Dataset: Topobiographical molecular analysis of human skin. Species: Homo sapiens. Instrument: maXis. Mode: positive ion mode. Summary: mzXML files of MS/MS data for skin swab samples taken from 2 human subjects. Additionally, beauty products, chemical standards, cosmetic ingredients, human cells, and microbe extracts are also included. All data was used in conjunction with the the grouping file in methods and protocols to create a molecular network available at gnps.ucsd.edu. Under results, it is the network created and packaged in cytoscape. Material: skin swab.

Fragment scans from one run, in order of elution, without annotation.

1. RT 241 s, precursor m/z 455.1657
105.0347|4
108.0844|4
117.0904|4
123.0394|4
131.0998|4
141.1136|4
147.0652|4
149.0578|5
163.0764|5
175.1479|3
178.9999|5
189.0918|4
215.0161|4
218.1028|4
223.0783|4
243.0576|4
257.1070|4
261.1076|100
262.1108|21
263.1172|4
267.1202|4
268.0992|4
278.1398|4
285.2707|5
294.0717|5
299.2011|4
334.0921|4
339.1666|5
353.1588|5
359.6785|4
362.1222|4
363.2126|4
411.1638|4
415.0876|4
434.3189|4
453.2076|15

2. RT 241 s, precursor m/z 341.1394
97.1003|5
99.0425|6
105.0308|33
121.0670|5
121.1042|7
131.0862|6
146.0736|5
149.0916|7
150.9820|4
163.0742|100
164.0782|12
177.0686|6
181.0378|5
197.0112|10
209.0468|5
216.0289|5
223.0860|6
223.1338|9
243.1258|5
244.0660|6
253.0175|4
271.1745|7
283.0888|7
296.0918|5
305.1712|5
307.1840|5
309.2040|5
311.0535|8
312.0536|6
313.0941|6
313.2137|5
322.1647|5
323.0778|9
323.2112|6
324.0824|6
339.1081|4

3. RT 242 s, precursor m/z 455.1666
115.0555|6
133.0877|10
137.0876|8
149.0999|7
150.9653|7
163.0746|7
178.9991|7
181.0432|7
191.0598|10
197.0167|6
208.0218|7
208.1078|6
215.0219|8
225.0573|7
227.1200|9
239.1143|7
249.1424|7
258.0983|11
259.1256|8
261.1075|100
262.1117|19
263.1169|13
278.0900|8
293.2165|8
301.1403|7
311.1867|7
318.1803|7
328.1552|7
336.1155|8
338.1964|8
339.0818|7
351.6956|7
404.2269|7
407.1783|8
453.1978|22
453.2614|9

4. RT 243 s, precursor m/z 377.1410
105.0298|5
105.0693|3
107.0801|4
145.1020|3
149.0601|6
173.0471|3
175.1163|3
178.9996|5
183.0972|3
191.1780|3
197.0088|12
197.0809|4
198.0142|3
206.0793|4
209.0640|4
215.0213|10
233.8082|3
236.0868|5
255.0560|4
255.1438|4
258.0987|100
259.1077|7
277.0715|7
295.0853|6
295.2319|3
296.0749|3
299.1873|3
359.2148|3
375.1678|3
375.2436|4

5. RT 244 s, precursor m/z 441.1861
100.0780|64
123.0416|49
142.1072|56
149.0562|51
160.9904|69
163.0691|64
163.1062|77
169.0605|64
178.0913|62
207.1395|51
223.1320|56
227.0570|100
234.1609|59
245.0764|62
247.2037|59
254.0778|54
256.1164|59
258.0961|54
261.1065|97
262.0462|49
273.0930|62
279.1619|56
291.1264|51
291.2214|67
298.2182|51
315.2083|74
321.1484|69
323.1431|49
360.2442|54
374.0839|54
402.1749|51
405.2188|72
409.2670|56
425.3044|64
425.3413|54
439.1933|56

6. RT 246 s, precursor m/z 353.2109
105.0315|18
111.0792|21
113.1316|17
126.1329|17
135.1161|21
169.0813|23
171.1037|18
183.0228|20
202.1708|23
208.9433|25
249.1425|16
259.1257|17
262.1332|17
284.1067|18
297.0830|19
303.1240|17
317.2112|16
331.2951|17
334.2037|21
335.2259|19
337.0822|16
337.1498|18
338.1965|16
351.1765|15
351.2093|100

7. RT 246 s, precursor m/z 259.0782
88.0744|27
95.0830|30
99.0465|28
100.0741|23
101.0950|22
105.0326|19
106.0854|35
111.0834|23
123.1166|20
136.9224|20
139.0007|22
145.1092|21
151.1095|22
163.0786|23
164.0853|28
167.1505|23
178.1656|22
181.1208|23
187.9208|21
191.0379|28
191.1039|23
196.1025|19
199.1692|100
201.1822|23
209.1445|19
217.0811|51
218.0833|21
226.1055|21
229.0959|24
239.1248|29
247.2194|19
257.0719|21
257.2437|30

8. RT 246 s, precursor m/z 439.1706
101.0550|57
106.0355|57
119.0130|54
119.0563|65
121.0670|51
141.1089|59
177.1269|51
194.1502|62
205.1215|54
207.0795|51
214.1104|73
217.0968|62
231.0802|59
237.1398|100
243.1225|54
275.1142|62
279.1255|84
283.7248|81
284.1536|73
321.2021|57
323.1432|57
333.1769|65
342.6571|54
350.1167|54
365.2464|59
369.2011|97
385.1664|51
387.2020|65
388.0670|92
389.2625|51
391.7062|51
403.2336|43
405.3751|59
437.1825|51
437.2522|54

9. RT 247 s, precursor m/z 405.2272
105.0703|5
121.0627|5
125.0954|7
161.1318|3
163.0747|4
171.1008|11
173.1028|4
189.1090|12
189.7951|3
207.1367|6
211.0911|3
211.1285|4
217.0840|5
217.1427|26
218.1435|7
223.0796|3
227.1257|18
228.1324|5
241.1530|4
245.1372|36
295.1876|4
309.1489|3
310.1163|3
311.0464|3
318.1733|3
365.1286|4
367.2470|4
369.2258|22
370.2233|10
371.2228|4
383.1362|3
387.2351|100
388.2387|30
403.1964|3
405.2260|7

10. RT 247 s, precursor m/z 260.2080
103.0736|22
106.0846|60
123.0571|19
127.1083|20
129.0478|20
137.0573|20
141.0900|26
147.0339|26
155.0179|21
164.0777|26
179.1781|20
199.1656|100
205.1215|20
215.0190|20
217.0840|36
217.1115|24
219.0934|24
223.0604|22
223.1659|19
226.1144|26
227.1595|24
232.0907|20
238.1205|19

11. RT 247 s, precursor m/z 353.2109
93.0345|55
102.0447|61
105.0281|61
145.9294|53
149.0940|66
160.9854|53
172.1456|76
177.0872|55
210.0800|55
217.0793|55
221.0872|61
222.0520|74
223.0515|63
233.0488|63
235.1356|58
256.1642|68
265.1191|55
268.1741|61
280.1960|68
289.1826|53
291.0438|82
300.0924|58
333.2036|63
336.3234|53
338.3391|50
341.2269|55
350.1873|53
351.1143|53
351.1700|39
351.2107|100

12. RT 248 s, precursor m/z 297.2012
91.0556|6
95.0822|10
103.0707|7
105.0308|18
105.0697|8
108.0794|6
117.0689|6
119.0845|6
122.0930|6
132.0782|7
133.0946|9
137.0922|6
138.0997|7
139.0734|7
139.1109|6
145.0613|6
161.0977|9
169.1019|6
177.0911|23
178.0929|7
195.1478|90
196.1510|19
200.0928|7
201.1018|7
213.1570|6
254.0905|7
257.2440|33
257.7098|7
258.2527|7
268.1447|6
275.2575|15
277.2164|9
278.2161|9
279.0514|6
279.2052|100
280.2073|20

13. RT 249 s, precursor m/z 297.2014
105.0322|10
105.0780|5
106.0641|4
109.0984|4
115.0790|4
119.0867|4
124.0640|5
129.0319|4
135.1031|5
137.1132|4
137.1318|4
139.9893|4
146.0740|4
163.0747|10
165.0995|4
166.1085|7
169.1019|4
177.0887|12
178.1201|12
195.1476|62
196.1500|16
198.0170|4
205.9224|4
206.9908|5
213.1224|4
213.1582|5
221.1523|6
239.2348|7
241.1087|4
257.2460|20
258.2531|8
261.1587|4
277.2143|9
279.1558|4
279.2048|100
280.2076|16

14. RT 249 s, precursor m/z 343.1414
105.0312|32
106.0334|8
108.9916|4
141.0191|3
145.1164|4
147.1134|4
153.0832|4
163.0731|100
164.0766|14
179.1009|4
189.0945|4
207.1380|4
209.1157|4
219.1287|4
223.1287|4
249.1894|4
254.0905|4
258.2463|4
273.0340|5
275.1933|4
287.1576|3
287.1946|4
289.1792|4
291.2093|4
293.1314|4
294.1944|3
301.1300|4
309.0475|4
309.1988|4
323.1968|4
341.0836|4
341.1902|6

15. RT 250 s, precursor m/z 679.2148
95.0861|4
101.0790|4
105.0265|4
151.0777|4
153.0906|4
181.1101|5
209.1157|4
219.1404|4
220.1364|6
221.0429|5
247.0849|5
251.0667|4
278.0337|4
291.1672|4
295.1841|7
311.2042|5
337.1032|48
337.1929|5
338.1023|13
345.8478|4
350.2170|5
365.1322|100
366.1356|37
366.1969|4
367.1455|4
367.2515|4
370.1911|5
371.1289|4
381.2083|6
440.7815|5
501.2312|4
526.1846|5
584.8512|4
591.3021|5
645.0667|4
648.8898|4

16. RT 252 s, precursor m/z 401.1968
101.0583|18
115.0725|13
157.0916|11
159.0337|13
183.1037|18
185.0779|12
199.0702|11
201.1104|100
217.0937|11
217.1406|11
225.0870|11
226.0963|12
230.1518|12
238.0957|16
244.2149|11
255.1576|36
270.1864|14
273.1682|12
274.1749|11
275.0812|13
275.1667|12
293.2109|12
295.1019|11
308.0275|12
314.1289|11
315.1728|11
315.6707|11
347.1836|12
348.2142|12
355.2314|11
364.2778|12
367.0912|14
374.1990|15
381.1188|12
385.1153|20
385.2480|16

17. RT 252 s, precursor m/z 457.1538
97.0306|51
105.0672|57
123.0116|43
135.0767|31
137.0526|31
139.0044|53
141.0214|34
147.0310|43
147.0772|34
159.0311|33
165.0441|34
177.0420|56
185.0075|43
187.1528|33
203.0224|30
207.0907|36
213.0729|44
221.0368|33
229.0896|33
231.0921|30
233.1275|30
245.0700|29
245.1261|31
251.1232|29
260.0993|39
261.1116|100
262.1156|69
269.1689|36
329.1786|30
334.8590|30
337.1732|39
362.1256|31
407.2462|30
425.2632|33
455.3163|31
455.3672|33

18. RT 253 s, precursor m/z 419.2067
101.0577|4
111.0430|10
129.0506|5
172.1133|5
183.1013|3
201.1105|100
202.1133|10
269.1743|3
273.1678|36
274.1723|11
275.1744|4
291.1781|4
401.2138|55
402.2169|19
403.2252|3
417.1415|4
417.2290|3

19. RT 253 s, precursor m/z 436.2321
101.0593|9
105.0652|6
109.0683|7
111.0440|12
115.0534|6
122.0753|9
130.0540|6
136.9456|7
139.0334|6
143.1067|6
199.9633|6
201.1095|100
202.1125|12
215.1472|6
219.1202|7
227.1269|16
228.1297|13
245.1363|25
259.1555|11
273.1671|42
275.1701|7
291.1782|18
336.1846|7
337.0893|6
348.1104|6
360.1158|7
377.1530|14
399.2281|9
401.2170|80
402.2208|38
403.2254|7
415.2397|8
416.2337|9
419.2219|15
422.2225|7
434.2575|8

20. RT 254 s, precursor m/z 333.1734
81.9995|5
97.0660|4
99.0782|4
101.0570|7
104.9267|4
105.0327|26
106.0355|4
111.0437|4
111.0834|4
111.1169|4
113.0977|4
115.0743|22
116.0750|4
120.0193|4
129.0530|6
133.0832|8
149.0582|100
150.0608|20
151.0957|4
152.1009|4
156.0270|4
163.0275|4
177.0851|7
183.1006|4
201.1107|17
202.1153|7
204.0835|5
245.0918|4
246.0984|4
257.9767|4
262.1943|4
264.0163|4
314.2067|4
314.2736|6
331.1805|4
331.2300|4

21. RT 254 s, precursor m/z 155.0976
93.0729|6
95.0459|18
95.0843|9
97.0248|13
97.0679|7
105.0320|12
109.0649|14
109.0996|100
110.1029|4
113.0554|6
119.0867|7
129.0229|7
137.0962|29
138.0986|12
139.0405|6
153.0439|7

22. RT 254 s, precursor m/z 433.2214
95.0822|4
106.0375|4
109.0995|4
125.0965|9
135.0814|9
167.0990|4
171.0995|16
181.1234|5
187.1421|4
189.1077|6
195.0987|4
223.0901|4
223.1287|4
227.1249|40
228.1268|8
229.1308|4
233.0761|4
239.0878|10
239.1247|4
245.1363|100
246.1376|13
247.1461|5
267.0032|4
287.1845|4
291.0838|6
292.1689|4
327.1872|4
340.9074|4
350.1984|4
387.9573|5
397.2195|31
398.2200|6
399.2234|4
415.2302|58
416.2344|9
433.2172|6

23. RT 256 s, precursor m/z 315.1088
105.0325|26
107.0451|6
113.0554|6
133.0648|11
149.0149|5
149.0575|100
150.0631|11
150.0969|7
158.1165|5
161.1191|5
162.0567|5
163.0706|6
165.0697|5
170.0105|6
177.0915|45
191.0378|5
194.1224|6
199.1685|5
210.1260|5
211.0320|7
221.0990|5
224.0800|5
229.0265|5
236.1701|6
238.1756|7
252.0663|7
259.1224|6
277.1766|5
277.2143|6
280.2026|6
283.1757|5
287.1474|5
295.0304|5
300.0200|6
313.1583|5
313.3086|6

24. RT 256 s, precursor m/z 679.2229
105.0306|5
106.0375|5
133.1015|4
163.0711|4
165.1030|4
179.0823|4
191.1230|4
225.0222|4
263.1061|6
270.0003|6
273.1390|4
290.1198|5
313.1995|4
329.1263|4
331.1838|6
331.2109|4
332.1977|4
337.1017|59
338.1025|7
351.2058|4
363.0950|5
363.2238|4
365.1332|100
365.1839|4
366.1339|29
375.7314|5
378.2174|4
381.1112|4
487.2702|5
489.3159|5
489.9450|5
540.2416|4
563.0798|4
610.3463|4
638.0316|4
677.3681|5

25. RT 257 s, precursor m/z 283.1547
91.0603|6
103.0752|7
105.0306|7
106.9855|6
107.0478|100
108.0507|26
121.1020|7
125.0945|8
132.1033|6
132.9708|8
133.0633|6
137.1015|7
140.1140|7
143.0973|8
153.1277|6
157.0966|6
163.1494|9
165.0391|6
167.0245|8
175.1163|6
189.1246|11
190.1269|6
195.1709|8
201.9710|6
202.2047|6
204.1374|9
207.0425|7
207.2025|6
243.2281|7
244.2337|6
247.2381|12
248.1267|6
249.2523|6
265.1616|6
265.2490|7
281.1753|6

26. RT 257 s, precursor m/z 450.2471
97.1005|4
105.0265|3
125.0949|7
135.0814|7
167.1067|3
171.0950|4
203.0141|4
227.1261|56
245.1044|4
245.1367|62
246.1401|19
249.0577|4
274.0796|4
302.8125|3
309.2502|3
353.1700|3
359.1130|3
397.2182|47
398.2186|5
399.2368|6
413.1940|3
415.2309|100
416.2309|24
417.2396|11

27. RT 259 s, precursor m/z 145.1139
99.0792|17
103.0742|100
104.0062|13
104.0751|30
108.9251|19
109.1007|37
110.1006|16
115.0738|34
117.0887|63
118.0972|14
124.9566|17
127.1116|11

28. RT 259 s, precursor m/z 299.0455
105.0315|18
107.0482|100
108.0507|11
113.9641|11
115.0704|10
123.0394|12
135.1169|11
141.0663|11
141.1071|10
155.0129|11
159.0957|25
176.9782|10
177.0895|19
178.0912|18
190.9983|17
196.9916|11
211.1273|11
214.9694|12
225.0421|12
226.0423|10
227.0253|18
234.9556|14
237.1458|12
240.2419|12
247.1691|10
248.9843|15
257.2472|17
265.1708|12
267.0001|17
275.2558|18
281.0485|55
282.0460|47
283.0526|12
290.2823|11
297.1293|16
297.2212|25

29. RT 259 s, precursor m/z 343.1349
105.0320|43
106.0350|4
113.0322|5
119.0845|4
125.0900|6
144.0096|5
145.0589|5
153.0857|4
163.0741|100
164.0760|12
169.1199|4
173.1172|4
195.0986|6
201.0895|4
209.1157|4
217.0784|4
219.0903|5
223.0821|6
224.0889|5
231.1133|4
236.1201|5
239.1246|4
251.1958|5
253.1532|4
263.1222|5
268.1967|4
274.1915|4
295.1840|5
306.2159|5
309.1697|4
309.2047|5
310.2369|4
317.6627|4
325.2000|8
341.0532|8
341.1166|5

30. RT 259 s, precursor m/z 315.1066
95.0841|5
103.0554|6
105.0319|55
106.0356|4
107.0504|25
108.9915|5
121.0276|5
143.0520|5
145.0996|6
149.0586|100
150.0607|7
165.0825|5
172.0855|5
177.0892|15
178.0896|5
183.1061|5
191.1038|5
210.0309|7
217.0821|6
223.1658|5
233.1428|5
263.2125|6
272.1378|5
272.2755|5
276.0745|6
277.2121|5
279.2350|6
281.1319|7
281.1685|5
282.1428|6
291.0247|5
297.1720|5
313.1678|9
313.2593|6
